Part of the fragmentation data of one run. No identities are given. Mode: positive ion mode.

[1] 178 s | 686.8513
155.080 14
189.084 13
244.126 14
286.136 100
343.156 27
527.247 19
584.262 21
593.330 15
642.179 14
686.854 37

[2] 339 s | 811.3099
104.004 4
263.237 4
367.242 4
376.048 4
409.153 6
425.135 100
425.977 4
426.138 20
427.138 12
633.964 5

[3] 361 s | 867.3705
453.166 100
454.170 28
455.167 11

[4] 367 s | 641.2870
119.083 13
233.071 24
300.111 69
301.115 20
367.147 100
368.147 14
434.183 27
434.688 30
437.193 18
471.161 16

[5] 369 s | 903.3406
175.115 10
437.190 23
454.155 11
471.169 16
487.158 11
489.133 100
490.136 29
490.289 15
491.127 37
492.141 21

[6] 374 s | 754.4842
130.001 5
143.932 6
184.073 15
344.194 6
436.794 6
437.192 100
438.195 26
493.097 6
573.141 5
657.126 5

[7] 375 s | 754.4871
132.014 11
184.072 20
299.684 8
332.355 8
437.193 100
438.198 43
439.202 18
531.888 8
540.815 8
673.132 8

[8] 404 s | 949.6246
104.103 15
184.069 11
278.316 6
415.838 7
496.336 100
497.342 43
497.419 6
498.345 12
518.323 26
534.302 7

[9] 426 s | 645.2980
104.099 15
122.059 18
264.131 14
276.148 14
286.987 67
374.962 15
421.225 15
465.230 100
466.235 27
645.300 57

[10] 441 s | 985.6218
115.920 4
341.312 5
461.268 7
462.253 5
504.306 100
504.423 6
505.308 33
506.316 12
724.503 5
985.623 4

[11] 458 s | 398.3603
79.048 17
86.089 16
95.079 14
105.069 19
143.092 14
195.029 14
309.278 100
310.280 36
319.190 19
337.199 14

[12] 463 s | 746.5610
89.055 12
131.066 19
133.084 27
177.107 16
184.070 100
245.139 12
309.189 14
601.517 12
602.525 15
603.528 12

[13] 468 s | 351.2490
81.054 12
85.099 12
86.091 26
98.981 20
124.996 47
148.107 12
172.957 13
184.070 100
264.266 35
309.288 14

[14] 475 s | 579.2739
100.941 12
110.104 12
121.017 14
184.087 12
217.056 13
477.124 12
561.252 13
576.352 13
576.417 33
579.275 100

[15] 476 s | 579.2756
98.980 10
120.086 10
183.096 11
198.053 11
267.102 12
343.243 13
434.297 10
437.192 12
438.196 10
579.276 100

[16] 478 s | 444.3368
106.952 11
107.082 12
144.076 14
149.091 11
184.073 11
287.238 10
364.303 10
365.298 10
442.316 10
444.337 100

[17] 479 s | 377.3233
122.076 33
125.091 38
151.098 34
182.082 100
184.930 30
195.084 32
274.920 30
297.236 30
304.282 30
359.221 29

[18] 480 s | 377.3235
97.981 38
110.065 35
133.104 38
138.095 42
143.078 85
176.222 46
182.080 100
187.134 36
195.089 40
375.189 46

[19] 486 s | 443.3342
97.067 12
98.982 15
148.098 11
219.059 13
228.948 12
237.120 12
281.873 11
311.286 11
417.811 12
443.333 100

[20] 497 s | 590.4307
135.081 34
159.132 40
184.070 75
221.075 36
261.042 41
372.226 36
524.277 39
528.328 49
528.368 36
590.429 100

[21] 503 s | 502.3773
125.017 18
134.099 15
135.077 18
184.074 16
185.049 20
197.077 15
225.030 15
338.172 15
354.269 16
502.377 100

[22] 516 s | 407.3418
110.095 3
182.080 7
183.087 5
184.069 11
195.092 4
251.049 3
263.206 3
264.269 4
351.052 3
407.341 100

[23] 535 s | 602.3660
150.125 18
179.105 16
246.144 19
274.149 26
292.150 41
486.278 22
517.325 19
542.346 35
543.348 21
602.363 100

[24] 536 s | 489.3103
61.991 9
141.104 7
146.073 8
176.064 8
184.884 8
249.131 9
346.281 7
353.342 9
430.288 7
489.312 100

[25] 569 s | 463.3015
97.064 14
113.055 12
141.046 11
162.989 12
351.176 41
352.175 12
353.193 11
425.341 11
461.245 12
463.300 100

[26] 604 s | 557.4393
166.080 7
184.085 8
184.882 7
192.183 6
329.178 6
374.967 7
471.381 7
555.368 6
555.406 7
557.437 100

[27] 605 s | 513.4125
133.077 12
181.106 9
232.217 7
247.164 7
256.257 10
296.086 7
345.095 8
408.369 7
442.339 7
513.413 100

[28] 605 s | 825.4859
104.104 18
137.134 18
184.070 100
206.054 17
264.264 39
289.984 18
305.977 68
384.381 28
648.624 18
810.674 19

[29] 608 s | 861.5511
415.174 92
416.177 27
471.236 82
472.243 35
527.298 100
528.305 30
563.231 24
581.237 44
637.299 20
675.351 31

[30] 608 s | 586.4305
139.077 14
167.068 22
182.050 13
195.063 19
207.064 18
211.058 15
213.074 100
214.082 20
223.138 14
253.069 31

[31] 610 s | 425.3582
86.092 4
90.970 2
102.057 3
147.013 3
147.079 3
156.883 2
264.073 3
280.110 2
309.150 2
425.358 100

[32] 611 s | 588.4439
122.067 15
149.055 15
185.081 21
193.045 40
211.058 54
213.072 100
214.075 15
367.134 15
479.254 15
545.357 21

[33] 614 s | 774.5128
101.067 11
184.070 88
288.159 19
295.116 11
334.160 17
714.503 15
756.561 13
757.559 13
772.495 17
774.513 100

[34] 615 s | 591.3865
211.058 29
213.074 18
310.315 17
418.238 21
419.238 17
479.256 25
531.364 13
589.410 20
589.451 16
591.388 100

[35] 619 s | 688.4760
205.081 14
233.076 15
251.088 75
269.101 40
325.163 21
576.348 12
628.455 22
631.415 10
686.459 13
688.474 100

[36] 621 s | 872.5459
124.083 10
163.152 9
184.069 8
268.000 10
390.188 13
516.314 9
689.629 9
812.531 18
868.575 9
872.549 100

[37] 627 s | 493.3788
109.062 14
253.045 13
309.101 14
365.165 14
405.325 100
406.329 25
407.336 9
433.321 53
434.324 16
451.328 50

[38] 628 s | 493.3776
181.047 23
365.168 26
382.358 13
405.323 100
406.329 22
433.319 60
434.326 28
451.327 39
452.334 25
493.377 18

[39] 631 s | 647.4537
86.094 8
161.056 7
264.274 7
335.213 8
423.192 10
517.324 9
535.324 29
536.331 8
645.475 9
647.450 100

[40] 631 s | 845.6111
146.976 25
184.071 36
279.086 27
297.089 21
597.481 19
617.497 18
721.480 28
780.551 49
788.532 22
845.604 100

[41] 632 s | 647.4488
107.962 7
185.185 7
293.056 9
409.370 6
423.195 14
445.287 7
535.326 12
536.336 6
645.477 13
647.449 100

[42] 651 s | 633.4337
85.075 14
99.085 15
224.137 16
241.065 14
373.187 12
521.311 29
523.352 14
524.343 13
631.492 17
633.434 100

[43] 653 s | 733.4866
184.072 59
235.096 18
253.067 13
615.491 20
616.504 13
617.511 32
622.357 15
673.462 18
731.521 12
733.488 100

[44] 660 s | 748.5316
138.972 16
184.070 41
193.057 17
576.381 25
604.534 25
605.552 20
617.500 23
688.511 30
745.546 23
748.531 100

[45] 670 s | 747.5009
184.073 12
205.082 12
251.089 47
252.090 20
269.098 23
381.223 12
687.477 9
744.534 38
745.541 24
747.502 100

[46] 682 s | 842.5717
300.155 9
346.159 9
347.160 9
597.479 9
721.469 9
780.559 10
781.549 11
782.548 18
840.557 9
842.570 100

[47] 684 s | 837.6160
255.147 17
282.154 18
300.155 26
318.166 30
346.159 100
347.164 26
364.171 82
365.173 43
780.554 38
781.543 27

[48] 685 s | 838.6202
318.167 16
346.162 100
347.164 24
364.172 72
365.171 15
477.294 15
780.546 24
781.570 20
782.557 15
836.665 12

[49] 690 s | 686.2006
149.039 38
225.040 43
281.053 32
341.016 84
355.067 69
359.028 100
360.027 66
429.085 76
430.085 38
431.085 36

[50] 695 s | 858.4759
80.052 15
119.082 54
120.081 26
303.176 16
361.167 16
362.161 14
389.206 18
413.215 14
427.246 100
428.250 26

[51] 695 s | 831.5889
86.088 18
101.068 16
218.910 15
298.020 16
370.172 14
617.745 16
648.510 17
828.635 25
829.569 19
831.592 100

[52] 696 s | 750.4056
274.138 5
302.133 4
320.146 25
321.149 8
688.507 3
709.379 100
710.381 45
711.379 52
712.381 15
748.531 8

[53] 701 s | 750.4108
184.069 9
253.075 7
274.143 11
320.149 43
709.386 100
710.390 59
711.382 49
712.387 16
747.509 7
748.520 7

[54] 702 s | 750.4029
184.070 16
229.146 11
246.150 12
320.149 55
321.156 20
334.189 12
709.380 100
710.380 47
711.379 54
712.383 12

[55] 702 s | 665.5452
174.118 17
202.120 14
204.135 42
204.171 16
250.143 22
276.121 100
277.126 36
278.129 20
294.127 26
663.464 25

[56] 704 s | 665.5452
116.066 14
121.059 23
202.116 22
204.134 88
205.143 19
230.104 19
276.122 100
277.122 24
294.133 36
295.133 20

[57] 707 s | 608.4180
296.318 14
313.271 14
313.320 14
457.037 14
473.264 14
487.327 14
563.295 15
565.266 26
605.411 21
608.425 100

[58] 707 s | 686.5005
86.098 30
89.058 24
100.887 24
101.066 100
181.047 25
285.002 27
341.014 44
355.062 29
359.036 31
430.090 26

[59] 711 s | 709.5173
102.069 17
124.082 100
125.078 22
184.074 18
185.078 16
214.993 16
575.434 21
586.441 21
706.529 31
707.549 19

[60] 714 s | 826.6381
245.074 23
261.067 24
264.262 23
285.097 28
307.081 100
308.081 24
325.093 46
381.153 40
437.212 26
769.462 22

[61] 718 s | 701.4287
89.056 10
166.070 9
184.069 96
223.067 9
531.453 10
576.483 12
645.366 100
646.367 48
647.370 11
699.617 14

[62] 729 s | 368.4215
147.105 12
165.077 15
189.108 13
202.085 15
230.137 15
247.097 16
255.124 11
324.323 31
354.171 12
368.423 100

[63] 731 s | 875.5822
115.146 10
176.058 9
323.110 31
324.114 11
379.176 11
385.259 10
651.659 9
872.627 57
873.621 37
875.584 100

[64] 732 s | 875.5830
241.079 10
260.105 11
306.106 14
323.112 24
324.116 12
815.564 10
871.602 11
872.617 27
873.624 19
875.589 100

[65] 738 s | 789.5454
164.006 11
184.070 52
279.089 20
280.082 9
729.524 13
747.483 8
785.585 10
786.583 20
787.615 10
789.544 100

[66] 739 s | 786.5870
120.963 16
164.002 18
184.071 100
279.083 58
297.094 28
353.157 30
354.163 14
649.540 19
782.566 24
786.584 45

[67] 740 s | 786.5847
184.069 48
207.101 12
235.094 30
279.082 100
280.087 27
297.093 34
353.159 53
729.522 12
784.565 18
786.582 40

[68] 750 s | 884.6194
279.083 20
289.145 15
305.977 16
307.074 23
325.092 34
381.150 21
581.442 16
822.634 28
823.630 17
884.622 100

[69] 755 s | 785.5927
184.070 42
233.084 15
234.078 11
261.077 15
279.084 100
280.085 23
297.096 89
298.094 13
353.158 29
354.164 14

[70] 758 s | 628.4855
299.130 12
299.306 15
334.962 13
499.220 14
522.516 13
559.516 14
560.496 100
561.504 56
562.515 16
615.441 14

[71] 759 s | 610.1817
147.061 25
221.081 41
239.091 48
266.996 32
281.048 32
285.007 46
299.057 34
355.067 100
356.068 42
357.065 27

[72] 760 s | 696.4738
181.047 11
209.076 5
253.069 11
307.184 5
307.704 6
560.499 100
561.503 43
562.498 5
577.500 6
694.646 6

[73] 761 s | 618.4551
123.077 8
124.081 9
261.224 10
275.088 10
512.508 9
560.496 100
561.504 24
564.647 10
567.078 10
616.582 13

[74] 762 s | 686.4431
132.092 7
239.052 7
284.263 7
502.347 8
522.025 9
560.494 100
561.499 31
562.498 12
648.378 7
684.591 14

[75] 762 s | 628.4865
121.098 4
139.105 4
146.094 5
147.110 4
251.170 3
558.486 4
560.498 100
560.640 4
561.502 44
562.508 11

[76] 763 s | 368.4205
104.004 9
136.002 11
149.072 11
162.044 12
253.118 9
257.147 12
324.322 25
325.324 10
352.392 10
368.421 100

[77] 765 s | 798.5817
89.061 20
190.020 15
264.271 33
348.137 17
560.502 64
561.499 19
562.507 15
602.590 25
620.579 16
798.583 100

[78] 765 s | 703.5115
166.107 3
184.071 31
185.072 4
304.153 5
479.260 7
560.511 6
561.501 5
591.386 24
592.388 15
703.512 100

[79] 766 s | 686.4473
226.952 20
322.065 21
560.501 100
561.500 32
561.565 16
562.506 18
577.374 16
646.526 15
684.597 19
684.736 15

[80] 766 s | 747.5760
175.050 16
184.073 14
216.916 12
306.273 16
337.267 13
560.504 18
603.530 13
631.006 13
745.562 26
747.572 100

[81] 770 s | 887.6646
167.972 14
173.154 16
216.923 19
226.941 22
281.718 16
307.079 13
717.483 15
731.604 16
884.626 30
887.668 100

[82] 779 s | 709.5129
185.074 21
190.031 15
495.265 55
551.328 83
552.334 44
607.391 83
608.393 47
663.455 100
664.457 64
665.470 14

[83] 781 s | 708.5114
439.202 22
495.265 51
496.269 25
497.263 16
551.327 83
552.330 54
607.392 100
608.393 37
663.454 88
664.456 35

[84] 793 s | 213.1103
74.939 14
131.058 38
132.969 15
134.044 14
141.035 14
145.076 16
146.078 47
157.061 15
173.093 48
213.110 100

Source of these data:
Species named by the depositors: Homo sapiens
Instrument: maXis
Preparation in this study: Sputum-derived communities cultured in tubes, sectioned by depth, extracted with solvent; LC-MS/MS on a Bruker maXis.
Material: sputum culture section
Treatment: untreated
Dataset: 3D WinCF Tubes
